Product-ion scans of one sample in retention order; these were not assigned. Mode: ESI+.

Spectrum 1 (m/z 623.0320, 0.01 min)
strong (>30%): 623.0301 540.0023 477.9868 200.8117
medium (5-30%): 609.9454 558.0184 540.9965 484.7704 478.9975 475.9886 455.9921 415.9843 413.9917 333.9461 292.7076 270.0089 269.9413 234.9754

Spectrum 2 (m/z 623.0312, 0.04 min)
strong (>30%): 623.0323 558.0139 540.0059 393.9732
medium (5-30%): 621.4726 478.9980 477.9977 475.9826 457.9788 455.9948 416.0190 415.9627 373.9632 331.9466 289.9425 246.9257 175.0322 93.9933

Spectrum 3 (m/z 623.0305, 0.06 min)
strong (>30%): 623.0313 558.0186 540.0077 520.0063 455.9859 415.9706 413.9746 287.9457 285.9422
medium (5-30%): 620.9378 481.0883 479.9989 477.9865 475.9915 458.0039 434.0004 411.9883 353.9488

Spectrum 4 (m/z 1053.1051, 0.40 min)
strong (>30%): 922.0092
medium (5-30%): 923.9879 923.0129 609.8226 589.8384 220.0340 136.0621 132.0994
weak (<5%): 924.0839 923.1495 922.1232 901.1785 630.0699 170.0762 112.9016

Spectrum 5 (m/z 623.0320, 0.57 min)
strong (>30%): 623.0297 558.0103 540.0059 477.9883 475.9895
medium (5-30%): 541.0159 455.9853 411.9687 393.9778 351.9604 334.0066 246.9814 245.9371 158.9236 155.0805 112.0458 106.0452 96.8868

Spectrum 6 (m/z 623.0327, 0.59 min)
strong (>30%): 623.0319 540.0068 477.9866 351.9689
medium (5-30%): 621.4640 621.3984 558.0047 541.0184 475.9951 455.9834 444.0211 413.9843 393.9650 376.0345 341.8961 329.9538 312.9692 171.0602

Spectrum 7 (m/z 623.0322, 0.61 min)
strong (>30%): 623.0308 540.0035 269.9434 136.0597
medium (5-30%): 558.0150 540.0903 539.4288 519.9857 475.9981 458.2493 415.9669 413.9811 393.9670 349.9559 333.9450 216.0979 145.9941 138.0518

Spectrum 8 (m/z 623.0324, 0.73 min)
strong (>30%): 623.0291 558.0143 540.0060 475.9914 136.0613
medium (5-30%): 541.0064 416.9522 415.9696 394.0225 393.9753 352.9482 351.9666 348.8522 289.9421 284.1500 216.0831 136.0898 112.0500

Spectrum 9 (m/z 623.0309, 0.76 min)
strong (>30%): 623.0305 558.0129 541.0067 540.0049 136.0602
medium (5-30%): 519.9949 496.9878 477.9842 475.9994 414.9761 413.9814 393.9686 351.9577 309.2039 291.9383 289.9413 263.0966 112.0495

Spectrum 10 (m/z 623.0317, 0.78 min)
strong (>30%): 623.0316 558.0145 541.0046 540.0067 477.9781 475.9914 351.9566 136.0624
medium (5-30%): 500.6817 457.9827 413.9749 393.9633 332.0759 331.9463 309.9533 287.9559 137.0656 112.0492

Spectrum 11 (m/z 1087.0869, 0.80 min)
strong (>30%): 923.0096 922.0063
medium (5-30%): 924.0034 922.1226 408.1385 306.0543 291.0504 290.1032 175.1269 166.0851 120.0797

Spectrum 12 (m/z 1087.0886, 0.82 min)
strong (>30%): 922.0073
medium (5-30%): 924.0036 923.0163 922.1390 712.1151 641.0096 291.0538 220.0341 167.0875 166.0875 120.0871
weak (<5%): 322.0531 204.0384

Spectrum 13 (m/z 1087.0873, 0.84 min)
strong (>30%): 922.0117
medium (5-30%): 924.0142 923.0058 204.0415 188.0699 167.0892 166.0876 120.0818
weak (<5%): 925.0428 922.1404 917.9285 669.2714 282.1129 243.0546 168.2096

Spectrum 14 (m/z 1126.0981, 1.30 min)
strong (>30%): 205.0969 188.0707
medium (5-30%): 923.0330 922.0084 879.0226 671.0880 507.1783 381.1552 358.0415 322.0613 266.0257 227.0842 207.0710 206.0963 204.9768 189.0740 170.0568 159.0991

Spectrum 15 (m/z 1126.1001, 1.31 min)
strong (>30%): 205.0979 188.0693
medium (5-30%): 1033.7678 984.0555 923.0188 922.0025 890.9202 853.0093 751.2774 634.0930 287.0152 227.0845 206.1082 202.0587 200.8005 189.0730 146.0636 144.0812

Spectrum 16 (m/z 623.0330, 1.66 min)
strong (>30%): 623.0334 540.0034 477.9929 455.9883 393.9666 125.9854
medium (5-30%): 558.0146 476.0327 475.9999 457.9781 415.9606 413.9723 384.9746 289.9412 274.9337 245.9358 226.0275 126.0619

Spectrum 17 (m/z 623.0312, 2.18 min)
strong (>30%): 623.0328 558.0157 540.0106 477.9835 455.9859
medium (5-30%): 541.0055 475.9951 414.9742 413.9846 393.9736 391.9776 353.9464 351.9619 292.9529 232.9265 204.9781 178.0194 119.0213

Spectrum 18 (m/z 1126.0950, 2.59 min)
strong (>30%): 205.0963 188.0696
medium (5-30%): 1065.0902 922.0699 922.0017 841.1331 792.3173 689.8907 249.0478 227.0841 207.1314 206.1202 206.0999 203.0832 176.1202 146.0542 118.0690 70.9184

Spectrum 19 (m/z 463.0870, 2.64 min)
strong (>30%): 136.0613 112.0497
medium (5-30%): 459.1817 456.1836 346.0327 305.0620 216.0907 200.9951 193.0766 173.0890 169.0979 152.0577 137.0609 136.0829 131.0815 126.0710 113.0539 102.0530

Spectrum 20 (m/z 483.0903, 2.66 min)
strong (>30%): 332.0732 152.0585 136.0607
medium (5-30%): 389.0628 374.1830 336.1611 317.1824 299.1675 289.1311 216.0892 207.0742 174.9666 162.0666 137.0590 119.0365 113.0603 112.0516 86.0586

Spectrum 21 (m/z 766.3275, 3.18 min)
strong (>30%): 407.1931
medium (5-30%): 766.3262 713.2460 659.3073 536.2273 482.2271 476.5691 409.1875 408.1949 404.2286 389.1786 261.1335 253.1200 242.1139 195.0733 161.0509 155.0830 130.0548

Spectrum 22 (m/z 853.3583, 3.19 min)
strong (>30%): 407.1903
medium (5-30%): 853.3640 807.9918 601.2339 549.2842 543.1796 408.2010 404.1807 315.1852 300.1206 245.1138 242.1206 217.0803 204.0885 203.0973 175.0744 167.0979 130.0526

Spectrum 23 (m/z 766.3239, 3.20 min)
strong (>30%): 407.1928
medium (5-30%): 748.3113 707.3179 601.2300 450.1411 408.1906 360.1495 325.1453 261.1432 253.1172 242.1144 227.0961 217.1190 213.0870 201.1191 156.0848 136.0587 95.0215

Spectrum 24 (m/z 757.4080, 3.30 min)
strong (>30%): 757.4074 626.3179 497.2704 268.1651
medium (5-30%): 739.3981 686.3697 668.3571 627.3139 490.2534 479.2586 389.2045 371.1916 369.2101 351.2038 298.1822 258.1131 202.1162 169.0945

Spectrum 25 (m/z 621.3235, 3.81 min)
strong (>30%): 541.0163 540.0051 515.8329 475.9890 472.3171 455.9820 415.9726 405.2131 393.9697 390.2398 353.9549 328.1351 320.1204 286.1362 263.1027 261.1559 129.1044 120.0841

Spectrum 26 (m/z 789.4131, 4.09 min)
strong (>30%): 789.4127 601.2947 573.3024 488.2121 169.0974 141.1002
medium (5-30%): 715.3839 714.3756 602.2995 583.2924 530.2613 433.2007 431.1996 418.1794 360.1551 286.1373 258.1417 245.1270

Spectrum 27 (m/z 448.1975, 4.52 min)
strong (>30%): 349.1107 348.1096 317.0865 305.1037 289.0751 277.1024 204.0517
medium (5-30%): 402.1609 386.1587 374.1674 358.1681 350.1173 332.0914 330.0966 318.0945 316.0809 274.0827 261.0789

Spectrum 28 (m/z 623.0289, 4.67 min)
strong (>30%): 623.0309 558.0100 540.0076 477.9887 413.9803 120.0775
medium (5-30%): 541.2955 541.0094 478.9835 455.9924 393.9656 310.1867 287.9592 282.1831 243.1198 216.1270 141.0905 102.0569

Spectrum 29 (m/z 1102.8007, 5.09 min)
strong (>30%): 564.8941 562.8962 560.8961 542.9099 540.9137
medium (5-30%): 565.8907 563.8982 561.8986 544.9114 543.9146 541.9191 484.9462
weak (<5%): 1041.8317 603.9245 564.6054 563.0046 538.9656 538.9117

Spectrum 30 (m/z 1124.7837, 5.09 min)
strong (>30%): 586.8727 584.8738 582.8794
medium (5-30%): 627.9147 590.1049 588.9948 587.8742 585.8792 583.8848 580.8652 563.9019 541.9171 538.9175 423.2105 349.1979 322.1581 159.0892 143.1238

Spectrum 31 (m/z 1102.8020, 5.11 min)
strong (>30%): 564.8950 562.8950 560.8983 542.9082 540.9143
medium (5-30%): 580.9104 565.8929 563.9008 561.9053 561.0378 541.9151 538.9187 354.9443
weak (<5%): 563.0145 482.9266 456.2303 440.3053 437.2241

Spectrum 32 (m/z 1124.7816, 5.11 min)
strong (>30%): 586.8750 585.8842 584.8789 583.8744 582.8848
medium (5-30%): 1119.7817 945.8420 587.8761 569.3193 564.8990 563.8969 562.9814 562.8811 450.0987 329.1709 201.0796 158.0154 136.0760

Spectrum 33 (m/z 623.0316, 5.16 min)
strong (>30%): 623.0324 540.0106 475.9881 393.9646
medium (5-30%): 619.7002 582.8835 558.0066 477.9917 434.9659 413.2547 395.9901 373.9664 352.0042 351.9511 289.9413 209.1014 150.0620 130.0661

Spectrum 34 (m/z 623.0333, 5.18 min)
strong (>30%): 623.0282 621.2800 584.8743 541.0203 540.0083 477.9937 476.9903 475.9988 415.9586 411.9830 395.9665 393.9731 371.9944 354.9493 324.1449 310.0785 287.9511 135.0091

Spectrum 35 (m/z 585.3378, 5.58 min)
strong (>30%): 371.2136 324.2163 216.1235 159.0673
medium (5-30%): 540.9183 533.2823 531.2502 513.0596 416.2297 372.2201 354.9438 331.2005 242.1370 217.1275 184.0771 152.9465 125.0952 123.1168

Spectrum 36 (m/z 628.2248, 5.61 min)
strong (>30%): 570.2734 409.1633
medium (5-30%): 571.2869 565.1149 490.9877 452.1730 410.1649 409.2274 391.1707 369.9763 339.2291 264.9957 243.2995 242.2836 176.1384 167.0849 165.0152 103.0554

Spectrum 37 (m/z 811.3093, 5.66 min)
strong (>30%): 425.1359
medium (5-30%): 428.1400 427.1342 426.1389
weak (<5%): 645.2847 589.0087 444.1426 429.1332 428.8681 416.4856 412.1723 409.1568 396.2352 295.1957 240.1380 216.1475 189.0103 165.0612

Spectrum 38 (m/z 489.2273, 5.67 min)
strong (>30%): 105.0691
medium (5-30%): 249.1125 203.0237 191.0189 177.2008 177.0817 161.1316 130.0549 124.9887 122.0658 121.0638 120.0500 119.0483 111.0424 106.0924 106.0738 85.0272 83.0500

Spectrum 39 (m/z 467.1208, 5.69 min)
strong (>30%): 409.1616
medium (5-30%): 450.2761 449.1842 447.1307 411.8781 410.1716 383.2932 359.2503 337.9785 336.9378 319.1254 273.0555 226.0698 220.8430 217.0165 157.9727 123.0892 117.0710

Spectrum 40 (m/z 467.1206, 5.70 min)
strong (>30%): 409.1618
medium (5-30%): 411.1671 410.1613 409.2241 377.1341 355.2788 334.1376 325.1297 325.0186 289.1952 266.9086 237.0584 196.1325 160.0484 133.0633 124.9886 110.9188 74.0200

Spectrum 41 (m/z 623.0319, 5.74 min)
strong (>30%): 623.0317 540.0068 409.1656
medium (5-30%): 621.4243 541.0068 484.0885 475.9950 472.6673 455.9983 455.9738 414.9622 410.1675 395.9665 353.9500 288.0234 266.9289 129.0977 106.0474

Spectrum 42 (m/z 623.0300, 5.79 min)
strong (>30%): 623.0326 621.4141 600.9803 558.0109 540.0092 477.9822 475.9936 457.9940 413.9726 409.1620 329.9539 308.2189 282.2799 264.2723 206.9682 184.2041 169.0952 164.9199

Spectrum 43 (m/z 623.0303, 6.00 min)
strong (>30%): 623.0316 558.0109 540.0060 477.9909 409.1748 331.9431
medium (5-30%): 540.0987 475.9934 413.9745 413.2671 401.0338 393.9664 364.1423 352.7170 310.0085 268.9867 215.9870 143.1191

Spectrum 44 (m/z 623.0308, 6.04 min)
strong (>30%): 623.0304 540.0063 477.9948
medium (5-30%): 621.4325 544.2256 542.2487 518.0836 479.0326 475.9889 453.1656 409.1723 393.9728 390.9430 355.1364 352.9583 290.0085 268.9910 245.0764

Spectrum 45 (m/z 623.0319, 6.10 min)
strong (>30%): 623.0262 558.0186 540.0082 477.9876 476.0040 437.1859 415.9696 411.9872 393.9744 266.9283 207.0142
medium (5-30%): 438.2601 270.9804 257.9569 250.8896 214.1767 125.9953 84.0439

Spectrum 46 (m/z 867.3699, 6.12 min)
strong (>30%): 453.1686
medium (5-30%): 455.1681 454.1707 437.1959
weak (<5%): 477.8152 457.1818 456.2281 456.1717 455.2372 453.0937 452.1760 439.1923 438.1967 339.1524 288.1785 271.7857 265.2484 191.1287

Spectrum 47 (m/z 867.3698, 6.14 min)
strong (>30%): 453.1672
medium (5-30%): 455.1686 454.1685 437.1926
weak (<5%): 742.2008 456.1751 455.2306 451.1702 438.2012 415.2166 402.9105 400.8383 399.1249 384.3481 348.0395 324.0228 192.0641 135.0808

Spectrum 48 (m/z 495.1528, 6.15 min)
strong (>30%): 437.1923
medium (5-30%): 493.2632 485.3178 444.1717 439.1998 438.1990 437.2435 304.8394 302.1832 296.0706 281.0688 267.1455 233.0506 218.0600 197.1944 184.0772 180.9566 135.1152

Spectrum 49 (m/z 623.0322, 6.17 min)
strong (>30%): 623.0269 621.1235 542.0219 540.0093 477.9885 477.8412 473.9904 437.1884 415.7841 413.9724 395.9860 393.9835 392.2568 372.9572 328.1618 306.0659 227.1409 205.0082

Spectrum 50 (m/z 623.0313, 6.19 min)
strong (>30%): 623.0284 558.0251 540.0028 457.9776 437.1916 393.9757 328.6982
medium (5-30%): 587.5618 542.0280 540.1117 531.0721 475.9774 456.0108 438.1996 372.7841 371.9632 288.9278 247.9976

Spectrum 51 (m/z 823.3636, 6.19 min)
strong (>30%): 438.1969 437.1943
medium (5-30%): 767.5685 753.0328 593.2881 564.2928 564.1747 520.7469 440.2047 439.1971 437.2569 404.0083 366.1245 359.7322 335.0826 325.1508 324.1372 284.1263

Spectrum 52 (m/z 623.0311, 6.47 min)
strong (>30%): 623.0270 558.0203 540.0077 477.9888 331.9540
medium (5-30%): 621.0267 619.3683 615.4662 559.0126 490.3493 451.1660 424.8801 416.0961 250.9648 250.9081 233.9406 167.9984 142.9430

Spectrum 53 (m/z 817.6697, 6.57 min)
strong (>30%): 184.0733
medium (5-30%): 669.0400 653.2975 563.0895 542.3362 531.9796 496.0307 377.1376 369.2272 334.0029 277.1799 226.0456 199.0691 185.0801 175.8615 141.0905 104.1033 98.9877

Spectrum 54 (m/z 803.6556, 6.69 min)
strong (>30%): 184.0732
medium (5-30%): 783.4453 749.4321 716.5995 683.0780 504.3488 499.3436 489.0650 479.2936 476.2743 475.2116 433.2366 412.1764 401.7504 386.1040 238.8583 185.0778 146.9829

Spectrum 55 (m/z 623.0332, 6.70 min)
strong (>30%): 601.9948 558.0151 553.5602 540.0045 498.2590 477.9895 475.9926 416.9385 415.9688 413.9786 411.9749 395.9685 366.3419 289.9530 279.2691 269.9342 230.1136 229.1256

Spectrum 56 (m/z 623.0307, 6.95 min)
strong (>30%): 623.0279 558.0227 540.0106 478.9890 477.9978 476.1957 476.0039 393.9695 365.8661 341.3053 341.2202 292.9187 291.9315 278.2090 252.9621 233.1934 167.1107 120.0797

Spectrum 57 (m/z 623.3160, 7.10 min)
strong (>30%): 623.3149 540.0049 477.9879 475.9937 455.9923 357.0608 352.9453 342.3012 341.3014 340.3540 289.9424 283.0189 265.0087 221.1028 184.0754 176.9906
medium (5-30%): 461.2671 203.0546

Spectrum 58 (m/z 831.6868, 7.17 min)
strong (>30%): 184.0735
medium (5-30%): 831.6868 689.6479 687.6262 664.9385 629.0031 575.5066 551.4991 441.2484 398.1924 382.3634 374.1174 290.2507 276.0428 204.0928 186.0730 110.1517 98.9838

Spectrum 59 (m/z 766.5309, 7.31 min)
strong (>30%): 627.5382 291.2385 221.1415 184.0735
medium (5-30%): 595.3510 488.2701 403.2303 371.1592 341.3059 335.2397 310.3026 267.2791 247.2161 203.1909 117.0668 109.1028 95.0854 85.0987

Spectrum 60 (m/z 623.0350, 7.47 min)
strong (>30%): 623.0410 540.0060 476.9991 476.0141 415.9670 393.9662 354.9344 337.1924 242.2870 197.9743 157.8057 118.0885
medium (5-30%): 512.3134 373.9832 339.0320 336.9526 334.9305 291.9495

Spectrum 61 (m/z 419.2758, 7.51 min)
strong (>30%): 419.2775
medium (5-30%): 402.3366 362.2405 328.2235 314.9207 312.0207 306.9709 293.1299 290.1561 264.2748 211.9395 207.0141 203.9226 184.0747 180.1315 167.9753 163.1414 125.1198

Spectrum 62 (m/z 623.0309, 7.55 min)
strong (>30%): 623.0334 558.0126 541.0163 540.0078 495.9959 469.3671 413.9706 393.9701 356.9596 337.0182 329.9520 311.9463 309.9455 282.2858 264.2787 184.0774 134.0523 103.1201

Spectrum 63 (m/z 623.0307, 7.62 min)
strong (>30%): 623.0256 594.7394 558.0136 540.0021 496.0043 493.9876 478.9846 477.9850 415.9689 413.9716 409.3080 391.9851 326.8666 325.2485 319.2459 311.9502 288.9348 167.9984

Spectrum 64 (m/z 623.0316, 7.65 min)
strong (>30%): 623.0337 619.4547 558.0214 539.9998 480.3780 479.0240 475.9878 455.9926 393.9672 386.7293 359.0845 354.3203 348.1733 329.9588 248.9850 224.9831 188.1096 180.0194

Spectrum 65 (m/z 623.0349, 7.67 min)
strong (>30%): 623.0296 619.4433 540.0091 321.2433 253.2280 233.0874 126.0577
medium (5-30%): 605.6094 604.6167 512.9569 412.9520 320.2237 300.0656 264.2701 222.1359 204.0816 193.1265 141.1639

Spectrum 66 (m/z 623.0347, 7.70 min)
strong (>30%): 623.0273 621.4214 558.0108 540.0052 477.9839 395.9654 346.1920 345.2332 169.0178
medium (5-30%): 619.4423 476.9861 416.9689 394.9665 373.9640 331.9527 289.9734 127.1111 83.0681

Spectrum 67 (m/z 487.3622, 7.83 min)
strong (>30%): 487.3607
medium (5-30%): 429.9846 375.1986 345.0682 344.2895 343.2170 300.8786 299.1743 235.9914 229.0052 204.0417 196.8625 188.0959 181.0931 174.1340 150.1253 123.1194 103.0756

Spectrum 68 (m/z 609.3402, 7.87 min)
strong (>30%): 609.3373
medium (5-30%): 607.3863 525.3849 505.3854 425.3940 400.9781 311.2529 276.2114 260.0362 213.1277 208.0909 184.0771 163.0728 141.0859 124.0969 109.0945 104.1063 95.0874

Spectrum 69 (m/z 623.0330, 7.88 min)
strong (>30%): 623.0295 620.4349 619.4391 605.3157 540.0043 455.9777 448.0012 411.9749 393.9753 332.9434 325.2911 290.9270 264.2703 244.9957 184.0733 138.0542 105.0671 87.0424

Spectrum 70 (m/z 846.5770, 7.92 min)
strong (>30%): 184.0734
medium (5-30%): 807.9871 725.4976 721.4822 661.6089 656.5996 577.5400 510.2005 399.1728 325.8505 306.1772 305.1520 298.1746 264.2666 186.0893 129.1044 117.0900 115.0771

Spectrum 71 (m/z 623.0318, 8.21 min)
strong (>30%): 623.0331 539.9979 477.9909 439.4101 264.2661 98.9899
medium (5-30%): 558.0362 485.4763 480.2303 479.0126 377.2695 351.9635 317.0091 312.2561 310.9718 248.9287 138.9104 135.1178

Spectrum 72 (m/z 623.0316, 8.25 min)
strong (>30%): 623.0375 540.0101 477.9893 475.9832 455.9870 415.9712 314.2086 204.0943
medium (5-30%): 621.4209 621.2703 558.0154 418.3136 383.4490 338.0371 331.9488 230.1258 180.9034 178.0009

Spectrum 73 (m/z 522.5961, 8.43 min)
strong (>30%): 522.5976
medium (5-30%): 405.2120 403.2233 402.2490 394.3425 364.3472 324.0089 296.2865 258.1516 242.2808 242.1416 241.0231 213.0349 195.1261 193.1569 109.1008 83.0808 45.9161

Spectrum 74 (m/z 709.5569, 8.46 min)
strong (>30%): 379.2812 353.2662
medium (5-30%): 707.4826 381.2863 380.2849 354.2684 185.0796 184.0715
weak (<5%): 378.3321 374.8673 355.3385 355.2642 351.8138 351.2832 277.2097 265.1381 137.1306 127.0796

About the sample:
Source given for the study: Homo sapiens
MS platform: maXis
Preparation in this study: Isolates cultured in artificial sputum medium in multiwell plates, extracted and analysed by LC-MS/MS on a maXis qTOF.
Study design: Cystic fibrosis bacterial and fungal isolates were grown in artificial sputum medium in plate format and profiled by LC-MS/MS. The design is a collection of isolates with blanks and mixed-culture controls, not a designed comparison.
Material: culture
Medium: artificial sputum medium
Title: CF Strains ASM Media
Tags: Cystic Fibrosis, isolates, pathogen
